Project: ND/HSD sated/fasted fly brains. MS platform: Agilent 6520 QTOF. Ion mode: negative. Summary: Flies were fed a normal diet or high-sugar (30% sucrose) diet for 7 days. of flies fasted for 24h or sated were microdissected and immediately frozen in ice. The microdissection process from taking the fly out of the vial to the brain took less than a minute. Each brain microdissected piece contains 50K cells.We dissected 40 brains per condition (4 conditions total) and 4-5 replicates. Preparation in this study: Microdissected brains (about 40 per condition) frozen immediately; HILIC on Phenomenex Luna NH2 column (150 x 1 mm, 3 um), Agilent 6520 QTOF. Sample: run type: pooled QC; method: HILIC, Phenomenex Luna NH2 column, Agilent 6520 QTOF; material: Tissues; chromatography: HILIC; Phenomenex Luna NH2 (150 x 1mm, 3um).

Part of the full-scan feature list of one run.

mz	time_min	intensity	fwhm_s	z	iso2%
248.973	27.68	7.6e3	37	-	-
405.140	27.68	2.6e3	8	-	-
585.328	27.69	2.4e3	132	-	-
293.891	27.71	3.0e3	45	-	-
470.255	27.73	3.2e3	17	2	-
419.011	27.89	7.1e3	29	-	-
421.009	27.91	2.7e3	28	1	-
370.867	28.19	2.9e3	8	-	-
364.889	28.31	2.9e3	83	-	-
157.087	28.68	3.0e3	134	-	-
210.928	28.69	3.6e3	241	-	-
210.927	31.51	2.8e3	43	-	-
248.972	33.14	5.8e3	85	-	-
157.122	33.24	2.5e3	261	-	-
210.927	34.33	3.4e3	185	-	-
285.100	34.66	2.6e3	374	-	-
248.972	34.71	6.5e3	103	-	-
248.976	35.21	4.2e3	18	-	-
210.927	35.31	2.7e3	82	-	-
248.972	36.24	4.5e3	39	-	-
